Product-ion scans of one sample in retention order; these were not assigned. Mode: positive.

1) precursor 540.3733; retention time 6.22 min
{97.104, 673}
{121.104, 912}
{144.079, 781}
{176.014, 630}
{270.191, 999}
{282.065, 651}
{356.151, 478}
{416.212, 434}
{467.140, 413}
{498.298, 413}
{537.386, 565}
{538.387, 456}

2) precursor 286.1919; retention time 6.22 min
{146.060, 238}
{147.071, 385}
{159.064, 114}
{162.052, 142}
{164.063, 206}
{171.068, 293}
{173.084, 110}
{175.062, 999}
{175.947, 105}
{176.060, 96}
{184.089, 101}
{186.061, 719}
{187.061, 174}
{189.069, 156}
{198.092, 128}
{201.079, 256}
{202.086, 202}
{209.093, 96}
{213.085, 114}
{258.193, 114}
{270.191, 211}
{284.174, 105}

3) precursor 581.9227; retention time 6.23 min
{139.111, 512}
{169.048, 243}
{211.126, 269}
{239.159, 589}
{240.164, 295}
{266.172, 256}
{268.172, 346}
{287.173, 448}
{288.200, 256}
{297.214, 307}
{310.194, 500}
{353.702, 474}
{385.230, 602}
{386.211, 320}
{387.226, 307}
{412.203, 346}
{416.212, 269}
{437.318, 999}
{438.337, 333}
{507.289, 282}
{540.849, 423}
{565.414, 230}

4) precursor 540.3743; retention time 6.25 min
{97.104, 540}
{133.088, 702}
{144.071, 999}
{172.079, 972}
{213.104, 621}
{268.162, 567}
{269.176, 621}
{288.212, 729}
{302.197, 567}
{331.174, 567}
{357.296, 648}
{425.221, 837}
{458.323, 540}
{496.480, 864}
{525.290, 648}
{537.313, 513}
{537.512, 621}

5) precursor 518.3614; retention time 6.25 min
{133.088, 888}
{178.118, 888}
{223.130, 805}
{351.153, 555}
{352.157, 694}
{377.207, 611}
{399.261, 722}
{448.064, 666}
{479.511, 999}
{515.435, 611}

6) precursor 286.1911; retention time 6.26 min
{132.082, 133}
{144.087, 119}
{146.064, 188}
{147.069, 115}
{148.078, 101}
{158.065, 156}
{159.067, 133}
{161.048, 156}
{175.064, 903}
{176.072, 170}
{186.059, 999}
{187.061, 303}
{188.071, 408}
{189.074, 170}
{199.095, 137}
{200.074, 390}
{202.083, 110}
{225.105, 101}
{227.128, 147}
{240.194, 110}
{241.143, 105}
{284.233, 128}

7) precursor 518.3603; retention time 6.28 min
{89.062, 608}
{113.137, 652}
{144.082, 999}
{155.181, 630}
{168.105, 652}
{184.028, 543}
{239.088, 456}
{301.997, 782}
{334.197, 565}
{429.266, 456}
{441.369, 565}
{479.245, 717}
{492.722, 739}
{515.375, 652}
{516.361, 869}

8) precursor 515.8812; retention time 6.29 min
{71.089, 657}
{89.062, 868}
{123.126, 762}
{133.087, 841}
{138.968, 999}
{166.086, 815}
{185.154, 789}
{199.095, 973}
{221.220, 579}
{257.257, 605}
{260.164, 526}
{270.191, 500}
{275.255, 710}
{302.130, 762}
{333.195, 762}
{397.314, 500}
{399.260, 631}
{477.266, 605}
{496.323, 710}
{513.367, 631}

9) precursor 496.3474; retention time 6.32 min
{89.056, 970}
{107.071, 999}
{175.052, 942}
{261.120, 742}
{307.193, 628}
{333.183, 571}
{442.320, 685}
{453.273, 628}

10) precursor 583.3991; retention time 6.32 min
{71.094, 77}
{181.057, 56}
{211.137, 259}
{239.161, 490}
{240.169, 126}
{267.202, 54}
{272.206, 54}
{286.178, 131}
{287.194, 56}
{296.204, 121}
{298.242, 117}
{301.214, 56}
{303.228, 75}
{358.187, 98}
{367.342, 58}
{385.221, 665}
{386.236, 308}
{408.342, 70}
{412.215, 70}
{413.243, 89}
{437.326, 999}
{438.323, 100}

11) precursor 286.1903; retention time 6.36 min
{130.068, 100}
{146.068, 252}
{147.069, 94}
{158.061, 91}
{161.113, 113}
{171.185, 110}
{174.058, 74}
{175.066, 404}
{176.069, 175}
{177.074, 113}
{183.070, 100}
{186.056, 782}
{187.059, 165}
{188.072, 520}
{189.079, 129}
{202.090, 171}
{214.092, 78}
{270.118, 87}
{272.199, 194}
{273.207, 81}
{284.275, 113}
{286.188, 999}

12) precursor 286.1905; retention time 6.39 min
{83.055, 74}
{103.066, 99}
{119.071, 83}
{132.045, 83}
{146.065, 250}
{158.069, 179}
{169.057, 71}
{175.065, 999}
{176.074, 71}
{183.070, 179}
{185.085, 87}
{186.060, 882}
{188.071, 291}
{189.087, 80}
{198.098, 173}
{199.099, 87}
{200.086, 74}
{203.091, 71}
{212.088, 77}
{213.104, 87}
{231.220, 74}
{271.198, 74}

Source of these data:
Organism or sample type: Pseudomonas aeruginosa
Mass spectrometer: microTOF LC
Extract: ethyl acetate/methanol
Genotype: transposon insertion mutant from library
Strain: PA14
Study: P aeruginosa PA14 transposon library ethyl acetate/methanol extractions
